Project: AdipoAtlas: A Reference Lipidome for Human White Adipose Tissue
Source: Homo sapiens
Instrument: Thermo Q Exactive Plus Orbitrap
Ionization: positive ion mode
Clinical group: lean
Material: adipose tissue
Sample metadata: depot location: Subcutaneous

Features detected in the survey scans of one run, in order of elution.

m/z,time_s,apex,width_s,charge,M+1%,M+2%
214.095,1589,1.9e6,12,-,-,-
198.185,1589,1.2e7,5,-,-,-
927.768,1589,1.6e6,54,-,-,-
103.956,1590,2.7e6,4,-,-,-
925.761,1591,7.2e6,70,-,-,-
100.647,1591,6.9e6,9,-,-,-
159.030,1591,1.6e6,30,-,-,-
834.790,1592,4.2e6,14,-,-,-
216.085,1593,1.2e7,7,-,-,-
100.076,1593,3.8e6,4,-,-,-
158.027,1593,2.4e7,13,-,-,-
141.000,1593,7.3e6,10,-,-,-
860.806,1593,6.6e6,16,1,61,-
835.794,1593,2.6e6,16,-,-,-
214.084,1593,1.9e6,10,-,-,-
603.534,1593,1.7e6,30,1,44,-
149.023,1594,2.4e6,7,-,-,-
145.017,1596,1.9e6,9,-,-,-
158.027,1597,2.2e7,8,-,-,-
216.085,1597,1.3e7,9,-,-,-
100.536,1598,6.3e6,6,-,-,-
214.084,1598,2.1e6,5,-,-,-
103.956,1600,2.9e6,4,-,-,-
146.980,1601,5.5e6,13,-,-,-
214.095,1601,1.9e6,10,-,-,-
215.089,1602,2.1e6,8,-,-,-
144.982,1604,1.1e7,27,-,-,-
145.017,1604,2.1e6,16,-,-,-
118.087,1604,1.9e6,33,-,-,-
149.023,1605,2.6e6,10,-,-,-
216.085,1605,1.3e7,5,-,-,-
141.000,1605,7.3e6,8,-,-,-
158.027,1606,2.5e7,4,-,-,-
214.095,1606,2.0e6,9,-,-,-
144.982,1607,1.2e7,7,-,-,-
215.089,1607,2.0e6,5,-,-,-
149.023,1607,2.5e6,2,-,-,-
956.864,1608,9.1e6,22,1,72,24
961.819,1609,2.5e6,23,-,-,-
103.956,1610,3.6e6,5,-,-,-
158.027,1611,2.5e7,4,1,7,5
141.000,1611,7.7e6,8,-,-,-
149.023,1611,2.7e6,5,-,-,-
214.084,1611,2.3e6,16,-,-,-
962.822,1611,1.7e6,22,1,42,12
216.085,1612,1.4e7,5,-,-,-
198.185,1613,1.3e7,22,-,-,-
198.185,1615,1.3e7,4,-,-,-
158.027,1616,2.4e7,2,1,7,-
144.982,1617,1.3e7,15,-,-,-
103.956,1617,3.4e6,10,-,-,-
149.023,1617,2.7e6,5,-,-,-
214.084,1618,2.2e6,5,-,-,-
125.986,1619,2.0e6,50,-,-,-
118.087,1619,1.7e6,2,-,-,-
918.848,1620,1.6e6,25,1,75,-
892.833,1620,3.6e6,18,1,65,-
177.055,1621,1.8e6,34,-,-,-
935.803,1621,6.7e6,40,1,66,24
149.023,1622,2.9e6,6,-,-,-
951.777,1624,4.6e6,37,-,-,-
952.781,1626,3.0e6,37,1,35,-
214.084,1627,2.4e6,13,-,-,-
158.027,1627,2.5e7,16,1,6,5
216.085,1627,1.4e7,21,-,-,-
103.956,1627,3.3e6,7,-,-,-
144.982,1629,1.3e7,2,-,-,-
215.089,1629,2.4e6,115,-,-,-
141.000,1630,7.8e6,15,-,-,-
214.085,1630,2.6e6,17,-,-,-
144.982,1631,1.4e7,7,-,-,-
149.023,1634,3.2e6,10,-,-,-
159.030,1634,1.6e6,17,-,-,-
158.027,1637,2.5e7,6,-,-,-
141.000,1637,7.6e6,9,-,-,-
149.023,1637,3.0e6,4,-,-,-
118.087,1637,2.0e6,83,-,-,-
177.055,1637,1.9e6,27,-,-,-
199.189,1637,1.9e6,4,-,-,-
145.017,1638,2.2e6,80,-,-,-
214.085,1639,2.2e6,10,-,-,-
141.000,1640,7.4e6,2,-,-,-
149.023,1640,3.0e6,5,-,-,-
158.027,1641,2.4e7,4,-,-,-
146.980,1642,6.5e6,47,-,-,-
212.074,1642,2.0e6,98,-,-,-
164.013,1642,1.6e6,46,1,9,-
141.000,1643,7.4e6,3,-,-,-
103.956,1643,3.7e6,19,-,-,-
214.084,1643,2.3e6,8,-,-,-
144.982,1644,1.5e7,10,-,-,-
149.023,1646,3.0e6,4,-,-,-
862.822,1646,2.1e6,30,1,60,20
867.777,1647,2.4e6,30,1,55,21
841.762,1647,2.0e6,27,1,60,-
149.023,1648,2.8e6,2,-,-,-
836.806,1648,1.9e6,23,-,-,-
125.986,1648,1.9e6,3,-,-,-
103.956,1649,3.7e6,3,-,-,-
164.013,1649,1.8e6,41,-,-,-
144.982,1649,1.4e7,18,-,-,-
141.000,1649,7.2e6,7,-,-,-
199.189,1649,1.9e6,7,-,-,-
158.027,1650,2.4e7,9,1,7,-
100.076,1650,4.1e6,104,-,-,-
214.085,1650,2.1e6,13,-,-,-
105.954,1655,1.9e6,35,-,-,-
214.085,1656,2.3e6,16,-,-,-
149.023,1657,3.0e6,8,-,-,-
158.027,1657,2.4e7,4,-,-,-
913.762,1658,2.2e6,21,1,61,21
897.788,1659,2.9e6,22,1,64,-
199.189,1659,2.0e6,15,-,-,-
892.832,1660,4.7e6,18,1,59,22
214.085,1660,2.0e6,12,-,-,-
125.986,1661,1.7e6,3,-,-,-
146.980,1663,6.4e6,8,-,-,-
918.848,1663,4.5e6,24,-,-,-
158.027,1665,2.5e7,6,-,-,-
144.982,1665,1.4e7,9,-,-,-
923.803,1665,3.0e6,25,1,69,-
149.023,1665,3.0e6,3,-,-,-
141.000,1665,7.6e6,20,-,-,-
919.851,1665,2.8e6,21,1,36,-
125.986,1666,1.9e6,77,-,-,-
939.777,1668,2.2e6,30,-,-,-
214.084,1668,2.2e6,13,-,-,-
216.085,1670,1.4e7,53,-,-,-
146.980,1670,6.2e6,17,-,-,-
149.023,1670,3.2e6,8,-,-,-
158.027,1673,2.5e7,6,1,7,-
103.956,1673,3.5e6,10,-,-,-
144.982,1674,1.3e7,8,-,-,-
214.084,1677,2.3e6,10,-,-,-
199.189,1678,2.0e6,17,-,-,-
177.055,1679,2.0e6,44,-,-,-
141.000,1681,7.7e6,6,-,-,-
103.956,1682,3.5e6,22,1,3,-
149.023,1682,3.0e6,5,-,-,-
141.000,1683,7.4e6,8,-,-,-
158.027,1686,2.5e7,4,-,-,-
214.085,1686,2.1e6,15,-,-,-
144.982,1687,1.2e7,5,-,-,-
146.980,1687,5.9e6,38,-,-,-
149.023,1687,3.0e6,6,-,-,-
216.085,1689,1.3e7,3,-,-,-
158.027,1690,2.6e7,3,1,7,-
214.085,1690,2.4e6,18,-,-,-
212.074,1691,2.0e6,32,-,-,-
158.027,1692,2.6e7,7,-,-,-
144.982,1692,1.2e7,8,-,-,-
141.000,1692,7.5e6,7,-,-,-
199.189,1693,2.0e6,5,-,-,-
226.952,1697,4.3e6,102,-,-,-
158.027,1698,2.1e7,4,-,-,-
145.017,1699,1.8e6,31,-,-,-
141.000,1699,7.2e6,3,-,-,-
144.982,1700,1.1e7,6,-,-,-
214.094,1700,1.8e6,18,-,-,-
198.185,1701,1.5e7,101,-,-,-
141.000,1703,7.6e6,6,-,-,-
216.085,1703,1.4e7,21,-,-,-
199.189,1703,2.0e6,13,1,9,-
149.023,1704,3.5e6,16,-,-,-
214.084,1706,2.3e6,10,-,-,-
226.951,1708,4.2e6,43,-,-,-
406.329,1708,2.8e6,89,-,-,-
214.095,1709,2.3e6,119,-,-,-
141.000,1709,8.0e6,5,-,-,-
236.072,1709,4.3e6,93,-,-,-
548.504,1710,2.2e6,1255,1,44,-
214.084,1711,2.5e6,9,-,-,-
177.055,1712,2.2e6,36,-,-,-
199.189,1713,1.9e6,30,-,-,-
141.000,1714,7.7e6,6,-,-,-
954.796,1715,3.6e6,13,-,-,-
159.011,1715,2.3e6,118,-,-,-
159.030,1716,1.8e6,12,-,-,-
953.793,1716,5.2e6,34,-,-,-
979.809,1716,2.5e6,11,1,70,25
158.027,1717,2.4e7,7,-,-,-
216.085,1718,1.3e7,5,-,-,-
937.819,1718,1.1e7,30,1,66,22
963.835,1718,5.2e6,12,1,73,23
149.023,1719,3.1e6,4,-,-,-
158.027,1720,2.3e7,4,-,-,-
198.185,1720,1.2e7,3,-,-,-
214.085,1720,2.2e6,15,-,-,-
885.788,1721,2.2e6,18,-,-,-
932.864,1723,8.0e7,18,1,64,21
958.879,1723,3.4e7,12,1,67,25
100.871,1723,3.5e6,3,-,-,-
880.832,1723,2.5e7,10,1,61,19
103.650,1723,3.6e6,18,-,-,-
103.762,1723,2.3e6,9,-,-,-
886.791,1724,1.7e6,10,-,-,-
908.855,1725,2.9e7,11,1,22,-
158.027,1725,2.4e7,4,-,-,-
100.760,1725,6.4e6,11,-,-,-
100.759,1725,2.6e6,7,-,-,-
100.871,1726,4.0e6,8,-,-,-
100.076,1726,4.1e6,13,-,-,-
911.803,1727,1.3e7,21,1,61,22
927.777,1727,5.1e6,24,1,64,26
103.762,1728,2.3e6,4,-,-,-
146.980,1730,4.2e6,7,-,-,-
149.023,1730,2.7e6,9,-,-,-
214.085,1730,2.6e6,2,-,-,-
103.650,1731,2.8e6,3,-,-,-
214.095,1733,2.0e6,6,-,-,-
214.084,1734,2.3e6,12,-,-,-
158.027,1735,2.5e7,11,-,-,-
149.023,1735,3.0e6,5,-,-,-
216.085,1735,1.3e7,14,-,-,-
100.076,1735,3.9e6,3,-,-,-
214.095,1736,1.9e6,7,-,-,-
159.030,1738,1.8e6,22,-,-,-
149.023,1739,3.1e6,5,-,-,-
216.085,1740,1.3e7,3,-,-,-
216.085,1742,1.4e7,9,-,-,-
144.982,1743,9.9e6,30,-,-,-
141.000,1743,7.6e6,8,-,-,-
103.956,1743,2.6e6,17,-,-,-
158.027,1744,2.5e7,7,-,-,-
149.023,1744,3.4e6,6,-,-,-
177.055,1744,2.1e6,9,-,-,-
984.895,1745,3.4e6,13,1,66,26
159.030,1746,1.7e6,6,-,-,-
989.850,1747,1.8e6,14,1,63,29
141.000,1749,7.4e6,6,-,-,-
149.023,1749,3.5e6,3,-,-,-
144.982,1750,1.0e7,7,-,-,-
146.980,1750,5.0e6,18,-,-,-
214.084,1751,2.6e6,27,-,-,-
177.055,1752,2.1e6,14,-,-,-
159.030,1752,1.8e6,15,-,-,-
149.023,1753,3.2e6,3,-,-,-
100.076,1753,4.1e6,41,-,-,-
141.000,1754,7.9e6,5,-,-,-
149.023,1755,3.3e6,8,-,-,-
158.027,1757,2.4e7,3,-,-,-
177.055,1759,2.0e6,6,-,-,-
164.013,1760,1.7e6,53,-,-,-
158.027,1761,2.5e7,5,-,-,-
141.000,1761,7.5e6,5,-,-,-
226.952,1761,4.6e6,22,-,-,-
214.084,1762,2.4e6,7,-,-,-
212.074,1763,2.2e6,165,-,-,-
199.189,1765,2.0e6,28,1,8,-
159.030,1765,1.9e6,24,-,-,-
118.087,1765,1.8e6,78,-,-,-
177.055,1767,2.2e6,20,-,-,-
214.085,1768,2.4e6,15,-,-,-
149.023,1769,3.3e6,4,-,-,-
146.980,1770,5.3e6,22,-,-,-
145.017,1770,1.8e6,64,-,-,-
144.982,1771,1.1e7,15,-,-,-
103.956,1771,3.1e6,27,-,-,-
158.027,1771,2.3e7,4,-,-,-
214.095,1775,2.3e6,62,1,10,-
103.956,1776,2.9e6,3,-,-,-
144.982,1776,1.1e7,5,-,-,-
141.000,1776,8.0e6,17,-,-,-
149.023,1776,3.4e6,9,-,-,-
158.027,1777,2.7e7,7,-,-,-
216.085,1777,1.5e7,36,-,-,-
869.793,1777,2.2e6,15,1,57,22
214.085,1777,2.1e6,11,-,-,-
864.838,1777,1.8e6,12,1,67,18
890.853,1777,1.7e6,12,1,59,20
895.809,1778,1.9e6,16,1,57,22
214.094,1779,1.9e6,21,-,-,-
158.027,1781,2.5e7,5,-,-,-
141.000,1781,8.1e6,3,-,-,-
215.089,1781,2.5e6,140,-,-,-
103.956,1783,2.9e6,7,-,-,-
214.084,1784,2.3e6,9,-,-,-
141.000,1785,7.5e6,10,-,-,-
100.076,1785,4.2e6,11,-,-,-
149.023,1785,3.2e6,3,-,-,-
144.982,1786,1.1e7,3,-,-,-
118.087,1786,1.8e6,16,-,-,-
199.189,1787,2.1e6,30,1,6,-
214.084,1788,2.4e6,13,-,-,-
144.982,1791,1.2e7,8,-,-,-
216.085,1793,1.4e7,11,-,-,-
141.000,1793,7.9e6,5,-,-,-
226.952,1793,4.9e6,46,-,-,-
149.023,1795,3.4e6,5,-,-,-
158.027,1796,2.6e7,12,1,6,-
214.084,1799,2.2e6,12,-,-,-
159.030,1799,1.8e6,22,-,-,-
118.087,1800,1.7e6,7,-,-,-
158.027,1801,2.6e7,6,-,-,-
144.982,1803,1.2e7,11,-,-,-
158.027,1803,2.6e7,6,-,-,-
141.000,1803,7.9e6,13,-,-,-
149.023,1805,3.4e6,18,-,-,-
214.095,1805,2.2e6,12,-,-,-
177.055,1806,2.1e6,26,-,-,-
118.087,1806,1.8e6,50,-,-,-
100.076,1807,4.0e6,23,-,-,-
214.084,1809,2.2e6,9,-,-,-
144.982,1810,1.2e7,15,-,-,-
198.185,1810,1.5e7,106,-,-,-
141.000,1812,7.7e6,6,-,-,-
103.956,1812,3.3e6,33,1,4,-
226.952,1815,4.6e6,44,-,-,-
146.980,1816,6.0e6,53,-,-,-
158.027,1817,2.6e7,11,-,-,-
216.085,1817,1.5e7,53,-,-,-
177.055,1817,2.1e6,16,-,-,-
141.000,1818,8.5e6,9,-,-,-
103.132,1820,8.0e6,3,-,-,-
100.076,1820,3.9e6,9,-,-,-
159.030,1820,1.6e6,6,-,-,-
149.023,1821,3.3e6,11,-,-,-
214.095,1822,2.3e6,20,-,-,-
158.027,1823,2.7e7,4,-,-,-
214.084,1823,2.7e6,26,-,-,-
141.000,1826,7.4e6,6,-,-,-
144.982,1827,1.1e7,7,-,-,-
960.895,1827,6.7e6,27,1,66,24
981.824,1827,3.4e6,32,1,63,-
965.850,1828,4.2e6,30,1,66,-
1007.840,1828,2.9e6,16,1,71,27
986.911,1829,5.7e6,13,1,66,26
991.866,1829,3.5e6,16,1,75,-
177.055,1830,2.0e6,13,-,-,-
149.023,1832,3.1e6,3,-,-,-
158.027,1832,2.5e7,5,-,-,-
214.085,1835,2.4e6,20,-,-,-
909.867,1836,1.8e6,13,1,33,-
149.023,1836,3.3e6,6,-,-,-
158.027,1837,2.6e7,4,1,7,-
908.864,1837,2.8e6,15,-,-,-
214.085,1840,2.3e6,11,-,-,-
149.023,1840,3.3e6,3,-,-,-
956.812,1840,2.2e6,19,-,-,-
935.883,1841,4.5e6,15,1,37,-
141.000,1842,7.8e6,14,-,-,-
939.835,1842,4.2e6,17,1,67,-
149.023,1842,3.4e6,3,-,-,-
934.880,1842,7.6e6,14,-,-,-
955.809,1842,3.6e6,18,-,-,-
158.027,1844,2.4e7,3,-,-,-
214.085,1844,2.3e6,10,-,-,-
149.023,1845,3.2e6,4,-,-,-
214.085,1848,2.4e6,9,-,-,-
158.027,1849,2.7e7,5,1,7,-
141.000,1849,8.4e6,6,-,-,-
149.023,1849,3.2e6,5,-,-,-
177.055,1851,2.0e6,6,-,-,-
158.027,1851,2.4e7,3,-,-,-
216.085,1853,1.4e7,7,-,-,-
177.055,1853,2.3e6,4,-,-,-
158.027,1853,2.6e7,6,-,-,-
144.982,1853,1.2e7,35,-,-,-
214.084,1853,2.4e6,11,-,-,-
164.013,1854,1.7e6,20,-,-,-
177.055,1857,2.0e6,2,-,-,-
164.013,1857,1.7e6,10,-,-,-
141.000,1858,8.0e6,12,-,-,-
158.027,1859,2.6e7,2,-,-,-
149.023,1861,3.3e6,12,-,-,-
198.185,1861,1.4e7,29,-,-,-
158.027,1862,2.5e7,2,-,-,-
214.085,1862,2.4e6,16,-,-,-
158.027,1863,2.5e7,6,-,-,-
141.000,1863,8.3e6,12,-,-,-
103.132,1864,8.3e6,4,-,-,-
118.087,1865,1.8e6,12,-,-,-
144.982,1866,1.2e7,12,-,-,-
100.076,1866,4.1e6,85,-,-,-
103.956,1866,3.3e6,12,-,-,-
177.055,1869,2.1e6,12,-,-,-
214.084,1869,2.4e6,19,-,-,-
158.027,1870,2.7e7,7,-,-,-
118.087,1870,1.7e6,9,1,8,-
164.013,1873,1.9e6,9,-,-,-
145.017,1875,1.7e6,100,-,-,-
279.159,1875,2.0e6,1327,-,-,-
212.074,1877,2.2e6,30,-,-,-
158.027,1877,2.7e7,7,-,-,-
141.000,1877,7.8e6,9,-,-,-
216.096,1877,1.9e6,1296,-,-,-
216.085,1878,1.5e7,26,-,-,-
149.023,1878,3.4e6,21,-,-,-
177.055,1879,2.1e6,4,-,-,-
199.189,1879,2.0e6,44,-,-,-
118.087,1880,1.9e6,30,-,-,-
141.000,1882,7.7e6,3,-,-,-
226.952,1882,4.8e6,63,-,-,-
177.055,1883,2.0e6,4,-,-,-
144.982,1884,1.3e7,10,-,-,-
103.956,1884,3.5e6,34,1,4,-
214.084,1885,2.3e6,6,-,-,-
158.027,1887,2.5e7,3,-,-,-
216.085,1887,1.4e7,16,-,-,-
158.027,1888,2.6e7,8,-,-,-
